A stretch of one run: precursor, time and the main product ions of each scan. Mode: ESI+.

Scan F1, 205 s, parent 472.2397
strong (>30%): 180.0821 303.1599 347.1523 472.2404
medium (5-30%): 168.0450 181.0853 304.1634 348.1548 470.2607
weak (<5%): 120.0554 124.0506

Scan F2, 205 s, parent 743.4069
strong (>30%): 743.4044
medium (5-30%): 89.0292 133.0625 177.0921 180.0827 481.2577 732.4157 732.9142 740.3901 740.9070 741.2806 741.4243
weak (<5%): 86.0667 87.0133 130.0596 168.0834 245.1007 249.0969 257.1148 261.1169 263.0204 263.1227 268.1243 297.1435 345.1658 351.1906 370.2034 393.2025 394.2050 438.2722 483.2932 510.1862 525.2931 569.3245 594.1785 733.4296

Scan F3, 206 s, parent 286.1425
strong (>30%): 286.1434
medium (5-30%): 183.0702 200.0979 268.1320 269.1349
weak (<5%): 116.9755 117.0376 118.9930 121.0511 133.0744 140.0563 143.0495 144.0540 145.0752 156.0623 158.0716 173.0535 177.0375 184.0796 196.0691 198.0826 206.0579 208.0939 210.1128 212.1005 218.0164 219.1059 226.1033 234.1034 239.1632 240.1069 253.1079 265.0812 267.1485 270.2302 277.1179

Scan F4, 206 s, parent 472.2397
strong (>30%): 180.0821 303.1589 347.1515 472.2401
medium (5-30%): 168.0438 181.0854 304.1623 348.1552
weak (<5%): 124.0499 138.0671 168.0805 293.1751 470.2583

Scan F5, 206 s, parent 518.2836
strong (>30%): 375.1805 398.3344 500.2715 501.2766 518.2844
medium (5-30%): 166.0653 180.0825 301.1446 303.1582 357.1771 376.1849 399.3389 502.2754 516.2202
weak (<5%): 89.0310 116.0472 122.0700 126.0656 168.0778 183.0950 196.0803 199.1034 210.0913 214.0949 215.1197 263.1251 315.1602 316.1541 358.1698 374.1728 421.1398 481.2494 515.2994 516.1815 516.2643 516.5948

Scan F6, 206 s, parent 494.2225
strong (>30%): 398.3343
medium (5-30%): 202.0666 399.3368 494.2222
weak (<5%): 89.0309 180.0825 400.3395 474.3593

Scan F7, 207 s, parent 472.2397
strong (>30%): 180.0822 303.1588 347.1512 472.2410
medium (5-30%): 168.0809 181.0846 293.1745 304.1615 348.1529
weak (<5%): 124.0508 138.0673 168.0467 305.1640 470.2589

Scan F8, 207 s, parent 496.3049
strong (>30%): 398.3347 399.3384
medium (5-30%): 496.3054
weak (<5%): 400.3418 494.2220

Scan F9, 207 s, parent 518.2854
strong (>30%): 398.3349 500.2726 518.2867
medium (5-30%): 166.0648 180.0827 375.1841 399.3382 501.2749 516.2712
weak (<5%): 89.0305 302.1491 303.1600 357.1693 376.1841 400.3454 515.9315 516.2053

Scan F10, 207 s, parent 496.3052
strong (>30%): 398.3347 399.3387
medium (5-30%): 400.3401 494.2232 496.3061
weak (<5%): 133.0610 180.0819

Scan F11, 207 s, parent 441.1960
strong (>30%): 177.0350
medium (5-30%): 117.0065 145.0055 178.0366 265.1424 441.1978
weak (<5%): 149.0348 180.0825 248.1171 266.1486 291.1253 397.1399 439.2371

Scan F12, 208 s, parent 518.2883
strong (>30%): 398.3348 399.3380 500.2730 518.2867
medium (5-30%): 86.0675 133.0618 166.0694 180.0832 375.1852 400.3454 501.2786
weak (<5%): 87.0134 120.0545 136.0538 167.0468 167.0678 177.0934 188.0878 210.0986 217.1091 224.0559 225.0969 229.1335 230.1449 263.1251 291.0937 308.1820 349.1759 357.1751 437.2262 469.2336 477.1823 481.2572 489.6997 515.9292 516.2692

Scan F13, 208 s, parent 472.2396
strong (>30%): 180.0818 303.1602 347.1519 472.2397
medium (5-30%): 168.0446 181.0861 304.1628 348.1532
weak (<5%): 121.0610 124.0502 138.0666 162.0714 168.0811 293.1759 349.1556 470.2526

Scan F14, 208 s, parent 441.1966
strong (>30%): 145.0044 177.0350 265.1417 441.1969
medium (5-30%): 146.0092 149.0376 168.0791 178.0374 266.1451
weak (<5%): 81.0025 89.0781 110.0456 112.0628 117.0042 120.0530 132.0726 134.0116 137.0374 180.0838 181.0872 183.0637 185.1060 194.0951 247.0606 248.1139 267.1457 271.1096 289.1586 291.1258 299.0922 328.2524 347.1310 423.0977 439.1405 439.1853 439.2322

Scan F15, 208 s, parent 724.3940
strong (>30%): 599.3071 724.3938
medium (5-30%): 180.0827 225.1210 285.1499 345.1712 474.2213 475.2169 600.3113 601.3106
weak (<5%): 86.0656 133.0597 134.0714 177.0938 178.0630 199.0943 247.0813 251.0824 268.0832 272.1313 278.1039 303.1598 305.1706 307.1147 309.1332 322.0910 346.1776 463.2191 470.2495 472.2101 473.2100 476.2345 595.3390 721.3116 721.4025 722.3787

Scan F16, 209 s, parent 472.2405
strong (>30%): 180.0818 303.1596 347.1514 472.2403
medium (5-30%): 168.0443 181.0843 304.1627 348.1558
weak (<5%): 124.0500 138.0677 293.1748

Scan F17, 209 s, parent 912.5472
strong (>30%): 173.1097 698.4095 912.5505
medium (5-30%): 168.0782 174.1112 180.0816 201.1039 202.1068 215.0849 215.1219 245.1213 282.1706 286.1267 314.1580 328.1766 397.1991 399.2169 415.2116 468.2425 486.2541 494.2250 495.2277 496.2751 497.2771 514.2820 581.3230 585.3324 599.3513 627.3701 699.4156 909.4518
weak (<5%): 286.1637 369.1998 472.2398 515.2900 891.4677

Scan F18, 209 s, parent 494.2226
strong (>30%): 416.3464 494.2229
medium (5-30%): 180.0825 202.0661 398.3342 399.3373 417.3486 474.3545 475.3539 492.3642
weak (<5%): 147.0437 184.0538 325.1398 369.1357 418.3499

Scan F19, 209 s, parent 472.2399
strong (>30%): 180.0822 303.1588 347.1510 472.2395
medium (5-30%): 124.0507 168.0436 181.0856 293.1721 304.1631 348.1540
weak (<5%): 120.0553 138.0672 168.0813

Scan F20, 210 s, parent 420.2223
strong (>30%): 295.1324 420.2212
medium (5-30%): 83.0550 126.0656 180.0849 220.0826 235.1085 277.1173 296.1357 417.3518
weak (<5%): 116.0460 120.0534 130.0389 219.0747 221.0926 236.1132 249.1219 369.0605 378.0928 385.0271 387.0691 418.2246 418.3555

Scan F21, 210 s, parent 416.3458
strong (>30%): 416.3466
medium (5-30%): 180.0836 235.1105 290.0922 292.1013 295.1332
weak (<5%): 86.0691 104.9717 126.0689 181.0867 188.0516 191.0551 206.1035 216.1233 219.0787 221.0900 228.1001 231.0983 271.0952 275.1248 276.0992 281.0812 290.1272 291.1029 293.1115 303.1391 309.0275 315.0522 369.0612 370.0631 381.2624 387.0594 398.1687 399.1917 414.1959 414.2316

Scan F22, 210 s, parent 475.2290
strong (>30%): 180.0822 303.1585 347.1503 472.2392 475.2294
medium (5-30%): 95.0200 168.0441 168.0809 181.0846 293.1731 304.1631 305.1754 348.1549 351.1893 473.2428
weak (<5%): 120.0538 121.0638 124.0502 138.0667 169.0849 179.0550 205.0653 209.0735 229.0753 257.1384 335.1478 349.0919 349.1620 352.1880 363.1693 369.1987 375.1918 381.1649 403.1865 421.1927 439.2071

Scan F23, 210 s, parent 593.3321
strong (>30%): 345.1709 468.2456 593.3319
medium (5-30%): 166.0660 180.0829 285.1478 343.1563 344.1618 346.1738 469.2496 470.2592 471.2614 591.3190
weak (<5%): 124.0506 152.0448 179.0727 194.0590 211.1036 225.1237 229.1355 269.1143 270.1204 271.1346 272.1346 273.1417 285.1101 286.1427 292.0861 293.1736 301.1412 327.1601 466.2352 469.2020 472.2648 563.3124 590.7413

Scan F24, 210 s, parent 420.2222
strong (>30%): 295.1323 420.2234
medium (5-30%): 126.0659 220.0807 221.0918 235.1053 236.1135 296.1348 297.1383 417.3526
weak (<5%): 81.0375 83.0540 117.0318 168.0595 180.0818 181.0826 183.0718 194.0927 203.1259 219.0712 222.1046 223.1108 225.0840 237.1119 253.0877 267.0765 276.1166 277.1466 279.0909 375.1821 385.1096 400.1012 402.2981 418.1860 418.2454 418.3540

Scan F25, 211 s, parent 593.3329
strong (>30%): 345.1705 593.3331
medium (5-30%): 166.0641 285.1474 343.1547 344.1615 346.1752 468.2440 469.2516 470.2613 591.3193
weak (<5%): 147.0206 152.0472 178.0656 180.0812 211.1028 213.1203 225.1202 227.1414 254.1321 271.1272 272.1352 286.1548 287.0426 301.1517 303.1423 305.1693 315.1339 327.1599 347.1796 466.2275 467.2325 471.2622 590.3102 590.3516 591.2537

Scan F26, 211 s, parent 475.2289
strong (>30%): 180.0814 475.2296
medium (5-30%): 95.0184 136.0541 165.0497 168.0826 181.0843 246.0625 249.1096 303.1568 305.1768 347.1507 348.1563 349.0928 351.1863 421.1892 472.2408 473.2437
weak (<5%): 120.0546 121.0387 145.0748 168.0453 182.0900 195.0957 197.1087 207.1026 237.1044 258.1158 304.1633 306.1812 311.1442 363.1520 369.2016 422.1982 439.2139 457.2235

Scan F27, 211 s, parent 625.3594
strong (>30%): 622.0286
medium (5-30%): 180.0823 269.9236 343.1536 344.1638 468.2448 469.2467 540.0010 593.3325 594.3349 623.0311 625.3591
weak (<5%): 186.9459 225.9128 227.9093 228.8925 229.9057 245.1126 245.9200 246.9043 248.9012 267.9271 274.9204 285.1472 289.9296 290.9138 301.1451 329.9459 331.9426 345.1626 391.9696 393.9613 455.9800 475.9867 477.9855 558.0103

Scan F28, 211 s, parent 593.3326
strong (>30%): 344.1628 593.3324
medium (5-30%): 285.1461 343.1550 345.1698 468.2440 469.2484 470.2583 591.3188
weak (<5%): 126.0683 147.0211 164.0475 166.0650 178.0673 180.0831 211.1048 212.1111 213.1234 225.1222 226.1273 269.1157 270.1209 271.1310 272.1336 283.1307 284.1389 286.1490 287.0421 299.1638 301.1450 303.1573 305.1772 325.1437 346.1731 347.1777 471.2645

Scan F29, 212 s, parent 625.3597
strong (>30%): 468.2446 593.3326 622.0295 623.0330 625.3602
medium (5-30%): 180.0821 285.1459 301.1429 343.1548 344.1621 469.2467 540.0023 594.3325
weak (<5%): 211.1054 227.9112 228.8951 229.9054 245.1113 245.9219 247.9182 267.9268 269.9227 287.9323 289.9312 309.9413 329.1399 331.9422 345.1677 393.9618 413.9737 455.9825 470.2531 475.9883 477.9841 558.0094 595.3399

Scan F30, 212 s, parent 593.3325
strong (>30%): 343.1559 344.1628 345.1697 593.3332
medium (5-30%): 166.0656 180.0823 211.1057 271.1298 285.1464 346.1752 468.2442 469.2510 470.2610 471.2636 591.3177
weak (<5%): 164.0482 178.0664 212.1118 213.1203 225.1212 269.1153 270.1234 272.1352 283.1299 284.1359 286.1508

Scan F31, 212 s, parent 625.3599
strong (>30%): 344.1629 468.2456 593.3327 622.0302 625.3594
medium (5-30%): 285.1465 301.1437 343.1559 345.1657 469.2485 540.0013 594.3358 623.0325
weak (<5%): 180.0828 211.1041 225.1237 227.9091 228.8940 245.1141 269.1178 269.9252 271.1302 283.1284 289.1429 289.9311 290.9141 302.1457 303.1596 329.1401 331.9422 393.9624 408.2224 413.9676 470.2545 558.0104 595.3393

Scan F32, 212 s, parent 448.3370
strong (>30%): 430.3278 431.3295 448.3377
medium (5-30%): 161.1085 180.0837
weak (<5%): 128.0463 133.0758 147.0896 168.0799 206.0673 258.0924 273.2084 293.1720 338.2641 412.3081 428.3096 432.3365

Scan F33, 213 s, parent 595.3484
strong (>30%): 345.1713 470.2610 595.3492
medium (5-30%): 166.0648 180.0817 285.1468 343.1557 344.1637 346.1743 471.2642 593.3333
weak (<5%): 126.0659 152.0484 178.0662 211.1054 212.1126 213.1203 225.1221 226.1282 271.1299 272.1375 286.1511 303.1589 327.1604 347.1771 472.2667

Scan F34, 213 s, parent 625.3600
strong (>30%): 344.1620 468.2444 469.2477 593.3332 622.0288 623.0333 625.3592
medium (5-30%): 180.0831 231.0968 285.1454 289.1425 301.1418 329.1398 343.1559 345.1673 470.2531 540.0050 594.3354 595.3389
weak (<5%): 211.1055 227.9098 229.9062 267.9285 269.1160 269.9228 270.1198 271.1295 283.1303 289.9310 302.1454 303.1585 393.9636 408.2189 455.9837 477.9949 558.0153

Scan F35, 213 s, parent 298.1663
strong (>30%): 83.0549 126.0666
medium (5-30%): 84.0569 124.0510 127.0698 152.0480 166.0655 178.0685 180.0825 197.0878 198.0966 211.1044 212.1142 213.1183 224.1135 225.1212 268.1536 269.1098 271.1341 272.1350 285.1468 298.1685
weak (<5%): 125.0566 134.0358 134.0724 153.0504 160.0535 167.0684 182.0633 195.0727 226.1266 227.1346 250.1068 253.0833 270.1211 286.1539

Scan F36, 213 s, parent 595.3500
strong (>30%): 345.1716 470.2614 595.3495
medium (5-30%): 166.0650 178.0659 180.0818 213.1206 272.1376 285.1467 344.1631 346.1743 471.2643
weak (<5%): 124.0499 126.0659 152.0476 167.0679 198.0962 211.1055 212.1127 225.1221 226.1288 227.1368 270.1220 271.1300 273.1440 286.1510 303.1582 327.1599 343.1552 347.1768 472.2666 593.3330

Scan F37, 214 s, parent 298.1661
strong (>30%): 83.0545 126.0661 298.1662
medium (5-30%): 127.0691 166.0648 180.0812 211.1057 212.1135 268.1516 285.1468
weak (<5%): 84.0571 108.0529 122.0700 124.0498 150.0685 152.0473 178.0671 198.0982 213.1206 225.1225 226.1246 227.1347 257.1113 270.1239 271.1289 272.1387 286.1500

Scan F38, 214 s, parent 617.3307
strong (>30%): 617.3311
medium (5-30%): 148.0501 190.0646 202.0663 315.1548 327.1579 345.1721 367.1553 470.2595 492.2444 493.2474 595.3483
weak (<5%): 180.0818 191.0692 227.9099 269.9231 281.1475 316.1606 323.1630 325.1419 328.1627 331.9409 368.1568 383.1215 384.1240 401.1319 448.2481 449.2590 455.9832 475.9866 494.2509 508.2071 540.0028 558.0063 596.3493 615.3085

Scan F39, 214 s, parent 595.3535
strong (>30%): 345.1718 346.1743 470.2610 471.2647 595.3495
medium (5-30%): 166.0648 178.0660 180.0817 211.1052 212.1125 213.1200 225.1215 271.1297 272.1378 285.1465 286.1508 344.1626 472.2672
weak (<5%): 124.0498 126.0657 152.0478 160.0536 167.0680 198.0965 226.1283 227.1364 270.1218 273.1433 303.1584 327.1597 343.1544 347.1772 593.3334

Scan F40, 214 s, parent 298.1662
strong (>30%): 83.0548 126.0662 298.1673
medium (5-30%): 127.0687 166.0658 178.0670 197.0916 198.0957 211.1049 212.1125 225.1224 268.1543 271.1308 285.1483
weak (<5%): 84.0566 134.0717 150.0676 152.0485 160.0560 167.0678 180.0819 213.1256 226.1280 257.1102 267.1347 272.1346 286.1469

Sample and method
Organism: Homo sapiens
Acquired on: maXis
Material: feces on swab
Treatment: storage in 95% ethanol
Title: 20200205 FecalKit LCMS Evaluation
Accession: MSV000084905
